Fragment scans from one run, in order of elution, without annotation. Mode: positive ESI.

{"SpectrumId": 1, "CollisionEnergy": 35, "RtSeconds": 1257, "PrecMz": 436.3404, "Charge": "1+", "peaks": {"421.149": 1,"419.178": 4,"418.318": 2,"412.813": 6,"409.197": 2,"401.119": 3,"395.003": 14,"391.046": 100,"390.142": 9,"317.081": 2,"294.858": 2,"272.044": 5}}

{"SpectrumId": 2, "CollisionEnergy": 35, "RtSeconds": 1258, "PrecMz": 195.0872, "peaks": {"177.164": 12,"153.960": 3,"150.965": 6,"137.983": 100,"133.068": 13,"88.948": 3}}

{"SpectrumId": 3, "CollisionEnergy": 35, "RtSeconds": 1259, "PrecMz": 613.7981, "peaks": {"585.536": 100,"568.612": 26}}

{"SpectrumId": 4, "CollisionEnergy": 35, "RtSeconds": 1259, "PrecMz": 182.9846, "peaks": {"165.143": 1,"141.921": 100}}

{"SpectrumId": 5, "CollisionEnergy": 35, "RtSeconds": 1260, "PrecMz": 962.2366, "peaks": {"879.052": 70,"755.088": 100}}

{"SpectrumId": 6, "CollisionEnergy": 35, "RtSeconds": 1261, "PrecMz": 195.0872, "peaks": {"178.900": 1,"177.010": 14,"153.980": 6,"150.819": 8,"137.943": 100,"133.071": 19,"127.014": 2,"106.961": 2,"89.008": 6}}

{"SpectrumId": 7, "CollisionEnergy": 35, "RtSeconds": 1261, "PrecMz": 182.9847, "peaks": {"164.983": 2,"159.866": 1,"141.945": 100}}

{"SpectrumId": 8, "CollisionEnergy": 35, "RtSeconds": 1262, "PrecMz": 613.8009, "peaks": {"604.883": 86,"604.108": 19,"596.713": 46,"594.364": 74,"561.907": 100,"537.029": 83,"355.129": 62,"265.222": 29}}

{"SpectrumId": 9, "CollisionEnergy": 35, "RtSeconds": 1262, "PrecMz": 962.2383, "peaks": {"944.877": 13,"943.987": 99,"905.843": 95,"904.947": 100,"845.864": 14,"663.799": 23}}

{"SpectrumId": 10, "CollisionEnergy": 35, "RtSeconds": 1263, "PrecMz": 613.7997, "peaks": {"575.964": 58,"567.630": 84,"560.313": 46,"555.726": 69,"554.038": 100,"493.766": 69,"482.666": 67,"455.472": 64,"454.738": 45,"221.020": 70}}

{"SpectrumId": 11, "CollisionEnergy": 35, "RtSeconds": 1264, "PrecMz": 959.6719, "peaks": {"352.175": 100}}

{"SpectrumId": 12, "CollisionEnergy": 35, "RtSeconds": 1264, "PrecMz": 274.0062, "peaks": {"257.298": 43,"255.114": 29,"233.089": 40,"217.231": 100,"188.940": 30,"173.862": 11,"171.006": 42,"149.027": 87}}

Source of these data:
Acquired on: LTQ-FT (Thermo Fisher Scientific)
Sample: blank or medium control
Dataset: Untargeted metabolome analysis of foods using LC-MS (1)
